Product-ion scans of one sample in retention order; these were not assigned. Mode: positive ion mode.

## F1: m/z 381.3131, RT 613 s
116.983/15
130.998/25
140.985/13
142.997/16
145.015/13
149.012/20
154.997/12
157.015/17
161.010/12
167.035/22
169.012/16
170.995/18
171.033/14
172.990/14
174.990/69
176.986/18
181.053/36
184.985/17
185.010/55
187.003/11
189.006/100
190.999/41
195.067/16
199.026/38
203.021/66
205.020/10
213.040/18
217.040/16

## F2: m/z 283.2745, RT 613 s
79.053/22
81.070/12
91.053/32
93.069/53
95.086/51
97.064/49
97.099/21
102.089/40
105.067/13
107.085/78
108.090/19
109.100/45
111.081/32
111.112/18
114.091/15
116.108/13
121.102/80
122.102/11
135.117/100
137.133/13
149.128/39
158.155/12
163.148/26
167.147/14
191.177/14
200.202/13
205.193/12
247.247/18

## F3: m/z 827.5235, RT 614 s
95.052/6
109.097/5
133.099/5
146.977/10
151.110/8
165.092/8
184.069/5
305.979/5
331.191/25
451.196/6
519.227/5
519.292/90
520.295/20
521.304/9
531.250/8
549.264/100
550.273/22
551.280/11
571.477/7
647.492/7
649.460/5
665.438/5
666.460/5
771.503/5
809.478/16
810.472/6
825.491/11
825.559/5

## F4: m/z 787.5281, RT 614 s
184.073/100
185.075/4
491.262/4
493.279/5
509.271/6
519.293/5
535.289/4
783.471/2
784.462/5
785.480/21

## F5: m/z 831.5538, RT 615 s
85.103/5
127.039/4
149.133/4
184.065/9
243.084/6
313.269/9
331.197/5
333.203/18
334.212/6
425.339/5
427.153/6
489.238/5
519.295/18
520.288/5
521.310/49
522.311/14
549.273/16
550.280/11
551.286/25
552.284/11
553.304/6
571.470/8
572.492/7
770.456/5
827.491/25
828.493/77
829.033/5
829.504/100

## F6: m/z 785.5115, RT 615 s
146.982/2
184.073/100
185.075/7
313.271/2
381.300/2
491.262/21
492.263/5
493.274/3
505.241/2
509.270/3
519.293/3
535.289/13
536.290/4
783.461/17

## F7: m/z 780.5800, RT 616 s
109.101/4
133.103/4
145.049/4
145.105/5
146.981/26
159.116/5
164.992/5
184.074/100
185.075/11
239.239/4
307.227/9
353.268/4
355.266/11
356.269/6
480.277/20
491.264/5
497.297/4
523.214/5
523.251/10
575.507/8
576.504/5
597.484/14
598.490/8
600.499/3
721.475/14
722.471/4
723.489/4
777.464/3

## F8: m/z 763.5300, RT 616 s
109.100/3
119.084/4
121.101/8
131.085/3
133.097/5
135.118/6
147.121/4
161.136/3
184.073/100
185.078/16
186.078/3
221.187/3
241.196/3
259.205/6
277.216/10
301.213/3
307.227/51
308.228/11
309.250/3
333.238/3
335.263/3
351.255/6
355.265/3
357.280/3
421.262/3
583.432/7
584.447/3
654.448/3

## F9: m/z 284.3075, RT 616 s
88.075/39
91.056/32
95.086/46
102.089/100
107.083/97
111.080/47
115.967/35
121.102/47
122.105/41
125.097/32
127.113/40
135.117/79
149.121/39
210.891/40
228.894/78
230.894/43
233.900/40
246.908/47
251.908/43
256.892/53

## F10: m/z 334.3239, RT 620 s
91.052/36
93.066/35
95.085/100
97.067/30
98.062/91
107.050/29
107.086/51
109.100/93
110.060/97
111.067/40
117.071/33
121.099/61
123.115/46
133.100/31
142.118/36
149.135/51
152.107/33
154.123/75
166.122/77
168.140/34
180.138/31
193.196/31
196.169/32
210.221/32
218.870/31
222.184/44
261.220/42
278.245/60

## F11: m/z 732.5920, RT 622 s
107.088/7
134.101/6
135.117/9
169.159/21
184.073/100
191.172/8
209.190/6
245.229/9
250.248/8
262.255/56
263.248/12
264.264/7
268.264/21
270.267/6
272.259/22
278.240/6
280.264/49
281.269/20
290.287/6
298.284/11
516.475/11
522.484/7
534.484/26
535.499/7
552.499/33
621.478/6
712.588/9
730.502/6

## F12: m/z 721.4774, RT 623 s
184.074/38
185.052/6
185.078/9
239.240/8
243.087/10
247.133/11
281.175/9
313.270/12
339.227/8
406.369/5
437.308/5
465.211/47
466.207/10
475.322/6
497.252/7
497.308/100
498.309/19
542.495/8
653.378/5
719.518/9

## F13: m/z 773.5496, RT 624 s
95.087/13
105.071/8
107.084/13
109.100/11
119.083/8
121.102/11
133.101/15
135.117/8
145.101/10
147.118/20
149.131/10
159.115/17
161.133/24
171.119/8
173.132/21
175.148/10
241.194/25
259.207/75
260.209/18
261.223/18
333.243/45
334.248/11
335.258/93
336.263/29
519.422/8
593.458/9
611.467/100
612.471/52

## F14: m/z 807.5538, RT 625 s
147.111/4
149.128/2
161.131/3
184.073/100
184.947/3
185.046/3
185.079/8
186.076/3
241.188/3
257.189/2
259.207/7
277.214/5
284.004/2
313.207/3
333.200/3
333.251/4
335.259/9
336.262/4
401.107/3
497.314/3
519.308/3
551.281/4
612.477/3
613.474/3
625.509/3
804.496/3
805.470/6
805.514/6

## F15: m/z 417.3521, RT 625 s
95.087/3
109.098/4
118.029/3
119.083/4
121.103/3
133.099/6
145.099/6
147.116/15
151.078/5
157.016/3
159.121/7
161.133/22
171.117/5
173.132/10
174.136/5
185.130/4
201.160/5
227.179/3
255.211/100
256.216/20
259.211/5
273.222/50
274.224/10
275.225/4
285.264/3
317.181/4
333.175/3
351.183/3

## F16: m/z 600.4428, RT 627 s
119.085/14
123.081/11
133.100/14
145.101/19
157.101/9
159.115/15
163.115/10
165.092/43
171.119/10
181.122/20
185.133/11
190.135/9
203.145/32
207.140/14
221.155/100
222.153/13
234.161/14
247.171/10
287.204/9
299.198/13
313.216/10
325.214/13
340.240/24
341.239/12
352.250/9
425.269/11
440.291/18
520.354/9

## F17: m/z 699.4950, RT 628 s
93.067/7
95.086/5
105.068/6
107.083/6
119.086/4
124.997/6
129.071/5
147.116/16
161.132/10
171.117/15
172.121/4
184.074/100
189.129/18
203.019/7
207.139/30
239.238/10
240.237/4
281.175/66
282.177/14
313.233/6
313.271/81
314.276/16
339.190/4
341.315/5
405.218/4
519.405/57
520.410/19
622.027/6

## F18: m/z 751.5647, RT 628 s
81.072/8
109.102/5
121.099/6
133.099/9
145.098/7
147.121/7
148.121/5
149.132/7
159.115/7
161.137/8
185.132/5
231.211/8
241.199/19
259.171/6
259.209/77
260.203/10
289.215/6
313.227/7
313.277/100
314.280/22
315.231/11
333.248/28
334.245/6
335.249/5
351.212/6
589.485/11
590.485/9
651.474/7

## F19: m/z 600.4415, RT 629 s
119.086/7
133.100/7
145.101/11
147.080/9
157.101/9
159.116/7
163.112/7
165.090/42
166.095/6
171.117/9
181.122/11
183.117/7
185.133/7
203.143/26
207.139/6
221.154/100
222.158/12
234.161/7
247.170/14
287.202/10
299.203/9
313.216/6
325.217/9
340.241/18
352.240/11
427.284/8
440.294/13
520.353/6

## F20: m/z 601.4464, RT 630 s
119.085/9
133.101/7
145.101/15
147.079/9
151.075/7
157.101/10
159.116/10
163.112/9
165.091/58
171.117/8
181.122/13
183.116/8
185.133/10
189.128/7
203.144/29
207.137/8
211.149/7
221.154/100
222.157/16
247.170/13
287.201/13
299.201/10
313.217/7
325.217/7
340.241/21
352.240/10
427.287/7
440.294/12

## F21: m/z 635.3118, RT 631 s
221.157/3
446.209/4
447.216/5
473.198/5
474.198/5
475.214/8
476.223/5
487.207/4
501.228/3
506.228/2
529.231/4
533.214/2
547.271/15
548.258/6
561.247/3
575.193/3
575.265/100
576.200/3
576.271/34
577.270/6
579.274/3
603.189/2
603.269/6
607.289/26
608.296/14
609.302/3
622.036/2
633.455/2

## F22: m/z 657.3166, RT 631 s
462.231/14
466.225/14
480.248/13
493.256/19
494.264/27
495.239/16
509.254/20
510.263/36
511.269/42
512.284/13
516.249/15
521.261/27
523.258/14
537.252/100
538.256/51
539.257/19
553.281/34
565.250/14
570.278/15
581.280/52
582.278/26
597.273/78
598.280/42
599.283/16
613.306/82
614.301/42
625.272/71
626.261/21

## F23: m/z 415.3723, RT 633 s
95.087/2
123.081/4
151.076/100
152.078/10
161.132/5
165.093/3
173.091/2
176.085/5
177.091/9
191.107/29
192.111/4
205.123/12
255.212/4
273.222/4

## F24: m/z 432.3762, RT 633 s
122.071/2
137.063/2
150.067/17
151.075/100
152.080/11
164.086/2
175.071/3
177.088/6
189.092/4
191.106/34
192.109/2
205.128/5
231.139/3
414.351/48
415.354/16
416.355/3

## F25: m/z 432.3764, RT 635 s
122.072/3
150.068/22
151.075/100
152.080/12
163.074/3
164.086/2
175.076/4
177.092/5
189.089/3
191.106/32
192.110/3
205.123/3
414.350/43
415.353/14
416.358/3

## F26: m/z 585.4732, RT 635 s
95.084/59
105.069/49
107.084/69
109.100/68
119.085/52
121.099/53
133.101/100
135.117/75
143.085/45
145.100/87
147.116/57
159.116/59
161.131/71
171.115/44
173.130/71
175.149/50
185.131/40
187.144/40
189.167/47
201.164/46
213.164/42
215.180/44
231.175/40
241.195/40
261.224/58
307.228/69
335.258/80
567.439/49

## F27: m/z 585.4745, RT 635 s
95.085/38
105.070/35
107.084/39
109.100/60
119.085/75
121.100/60
131.085/36
133.100/100
135.117/81
145.100/74
147.117/74
149.134/57
159.116/88
161.132/59
173.132/71
175.150/54
187.147/49
189.165/41
199.150/35
201.165/34
215.179/56
233.190/38
259.208/44
261.222/42
307.227/71
335.260/64
493.408/35
567.440/51

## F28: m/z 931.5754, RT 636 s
491.267/6
653.316/100
654.320/27
655.317/8
681.347/40
682.351/14
683.353/5
769.488/22
770.483/6

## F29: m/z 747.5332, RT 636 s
121.101/9
133.101/9
135.114/8
145.101/8
147.117/10
149.132/8
159.117/8
171.117/5
187.149/8
215.180/11
221.155/6
229.199/5
243.210/7
259.207/9
261.221/11
307.228/46
308.233/15
313.276/7
321.256/6
333.241/8
335.260/34
336.264/6
337.266/6
339.269/7
357.280/100
358.285/21
585.451/11
586.459/6

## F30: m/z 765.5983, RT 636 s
147.118/3
161.135/2
163.147/3
184.074/7
195.139/4
203.181/3
215.180/7
221.159/4
245.153/4
247.168/3
275.202/5
309.259/20
310.262/4
319.240/3
321.259/3
337.255/16
338.258/4
339.270/8
355.264/73
356.268/17
357.280/100
358.283/20
359.287/3
373.274/14
374.277/5
711.513/2
729.548/16
730.544/10

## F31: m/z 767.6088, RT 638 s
95.081/3
147.114/4
175.148/6
184.073/28
195.136/3
215.183/7
221.158/3
243.172/3
243.212/3
245.152/3
247.178/5
262.188/4
275.204/6
309.262/14
313.273/5
321.252/11
337.248/7
339.258/3
355.263/28
356.265/17
357.215/3
357.280/100
358.282/30
359.277/5
373.275/10
510.498/3
729.557/11
730.551/10

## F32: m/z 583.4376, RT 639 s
95.084/25
105.070/18
119.088/16
121.101/19
131.088/12
133.099/23
135.116/19
137.095/16
143.085/13
145.102/38
147.080/21
147.118/12
157.099/24
159.116/18
161.132/21
165.093/80
171.121/18
173.133/28
175.147/13
183.117/17
185.136/16
189.125/12
195.119/15
203.147/34
209.135/21
221.155/100
222.158/21
558.020/17

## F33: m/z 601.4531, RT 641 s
121.101/19
131.085/13
133.100/15
145.100/18
147.082/11
151.077/12
157.101/17
159.119/18
163.112/16
165.091/57
171.117/11
173.130/13
181.123/18
185.134/9
189.127/12
195.118/9
203.146/28
207.139/12
209.132/12
221.154/100
222.158/23
234.162/12
247.169/13
287.202/14
299.201/13
325.219/11
340.242/21
352.242/14

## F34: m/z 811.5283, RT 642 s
147.114/6
177.162/5
184.073/100
185.076/14
186.076/5
193.119/5
211.130/5
315.191/5
342.153/6
357.281/5
381.309/6
399.331/6
400.335/6
519.223/6
519.293/32
533.267/14
534.271/5
595.665/4
626.517/4
649.442/7
750.506/5
808.528/10
809.570/6

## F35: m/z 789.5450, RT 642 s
184.074/100
185.075/9
219.176/18
220.178/4
275.201/12
276.202/2
335.259/24
336.265/7
349.240/5
350.242/2
609.454/13
610.454/4
611.463/2
787.151/3
787.561/2

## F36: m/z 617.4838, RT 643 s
97.103/11
119.085/17
147.111/13
149.139/11
151.111/10
161.092/17
162.105/13
169.099/10
181.125/12
211.144/10
241.153/11
289.203/11
289.938/11
290.932/13
334.250/10
391.986/13
393.971/28
413.976/13
415.972/21
455.998/16
475.993/20
477.998/29
540.008/100
558.024/46
615.463/16

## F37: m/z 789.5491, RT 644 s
95.085/3
109.098/4
119.084/3
121.102/3
131.083/4
133.099/5
135.117/3
145.099/4
147.116/7
159.117/4
161.131/5
177.125/3
184.073/100
185.075/5
185.130/3
219.175/88
220.180/13
257.190/3
261.218/3
275.200/31
276.202/7
335.259/98
336.264/18
349.238/21
609.451/35
610.455/16
787.141/3
787.558/4

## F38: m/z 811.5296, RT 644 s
101.023/3
125.000/4
135.119/4
146.984/7
161.131/3
184.073/92
185.076/19
188.997/3
219.171/6
275.204/6
315.194/32
316.204/9
335.263/4
357.279/6
381.318/7
399.331/4
497.313/9
519.293/100
520.294/30
521.299/5
533.275/50
534.281/8
535.270/3
625.509/5
649.459/5
773.585/3
808.524/13
809.517/5

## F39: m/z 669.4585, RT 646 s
109.102/13
159.114/14
285.015/14
299.060/15
335.188/100
337.192/16
355.076/15
373.239/12
391.210/33
392.211/41
540.009/10
541.381/11
622.031/24
667.395/10
667.460/15

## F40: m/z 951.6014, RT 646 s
160.985/23
195.934/25
220.178/26
695.338/38
811.495/100
812.480/34

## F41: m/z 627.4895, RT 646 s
95.087/11
105.069/16
133.102/24
135.119/15
147.117/10
159.120/13
179.108/13
219.174/38
220.175/14
231.178/12
275.202/31
277.188/13
335.257/31
336.263/10
460.219/12
504.262/13
517.392/12
531.245/10
546.255/100
547.262/75
574.259/37
575.259/29
606.283/63
607.281/25
609.443/11
624.039/67
624.288/54
625.302/36

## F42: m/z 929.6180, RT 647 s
93.070/4
95.049/5
95.084/4
105.070/6
119.087/4
121.099/5
131.085/9
147.116/12
149.096/4
161.099/4
180.155/4
184.074/12
187.153/4
219.174/44
220.182/8
247.214/10
257.195/11
275.200/85
276.202/19
293.207/7
305.982/7
313.275/66
314.276/10
349.239/57
350.236/7
587.466/100
588.473/53
589.474/5

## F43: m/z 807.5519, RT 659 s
86.088/2
137.062/2
146.977/3
184.073/100
185.078/6
275.201/2
293.209/2
333.203/5
337.265/2
390.337/2
497.302/7
551.290/6
625.500/2
725.423/3
805.509/3

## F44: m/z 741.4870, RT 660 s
95.083/8
113.089/10
121.101/13
135.117/9
137.060/13
145.100/11
161.095/8
175.152/11
184.071/17
203.055/13
203.177/8
223.147/9
229.163/11
275.203/10
277.185/35
307.229/13
308.228/17
335.182/14
373.203/19
443.107/9
491.214/27
491.264/100
492.266/64
585.413/13
613.457/9
629.440/69
630.443/28
631.450/15

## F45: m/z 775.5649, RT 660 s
131.086/7
142.936/8
147.118/7
159.117/7
163.150/7
184.074/22
185.074/9
201.167/6
259.213/17
261.213/8
267.170/6
307.211/6
335.258/15
336.263/9
337.272/7
338.263/6
385.274/7
540.461/6
545.405/7
573.490/7
595.478/7
596.469/7
611.472/10
613.483/100
614.485/45
615.487/7
651.457/8
665.454/7

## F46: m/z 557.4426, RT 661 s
95.084/44
109.100/26
119.084/46
121.103/24
131.085/45
133.100/53
135.116/36
145.098/29
147.117/72
149.132/41
151.109/25
157.103/26
159.114/51
161.133/55
173.135/61
185.132/25
187.150/30
199.149/24
203.178/40
213.167/29
215.183/55
217.197/23
231.173/42
233.188/42
299.239/22
307.226/100
539.410/44
540.421/27

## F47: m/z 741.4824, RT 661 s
107.081/3
127.036/3
128.044/3
133.103/3
145.042/4
149.132/3
184.074/4
185.040/2
203.052/2
215.175/2
249.212/2
277.178/4
307.226/13
309.233/3
469.293/6
491.185/7
491.263/100
492.261/31
493.265/5
573.502/2
585.424/3
629.437/20
630.432/8
631.443/2

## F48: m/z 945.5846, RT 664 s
365.148/27
507.420/26
667.327/100
668.346/29
681.341/63
682.378/30
683.366/30

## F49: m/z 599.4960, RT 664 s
119.084/19
121.099/22
133.099/20
145.100/33
147.080/16
151.075/16
157.099/25
159.115/29
160.088/29
163.112/21
165.092/53
171.120/19
173.133/13
179.145/17
181.123/26
183.117/16
185.134/13
197.132/16
203.143/36
207.141/17
209.134/23
221.154/100
222.159/16
223.149/17
233.151/13
247.171/17
313.213/18
440.297/18

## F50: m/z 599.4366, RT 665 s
107.084/16
119.084/26
121.099/19
123.082/14
133.100/21
143.083/12
145.101/19
147.080/17
157.100/19
159.118/32
160.087/33
165.091/45
171.115/14
173.137/12
181.122/15
183.117/14
197.132/21
203.141/42
209.131/13
211.146/19
221.153/100
222.157/26
247.165/18
285.184/13
287.200/24
299.201/20
313.216/15
340.239/15

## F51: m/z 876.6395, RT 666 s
184.072/3
187.155/3
233.231/6
245.226/13
250.249/9
254.248/3
262.254/100
263.216/4
263.253/18
264.257/5
272.253/9
273.265/5
274.279/4
280.263/7
281.267/4
467.199/3
504.481/9
516.475/34
517.486/14
518.487/8
519.504/4
534.441/5
534.491/23
535.487/9
645.861/3
696.541/12
858.595/5
860.602/4

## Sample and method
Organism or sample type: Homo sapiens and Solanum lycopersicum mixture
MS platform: maXis
Study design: Benchmark dataset of defined mixtures of four extracts (NIST human serum, two human fecal samples, tomato seedling) at different ratios, run in triplicate. Three chromatographic conditions were run on a qTOF to test ordination methods.
This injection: extract: 70/30 methanol/water, SPE Oasis HLB; material: mixture of human serum (NIST SRM 1950), human fecal extracts and tomato seedling extract; serum percent: 0
Project: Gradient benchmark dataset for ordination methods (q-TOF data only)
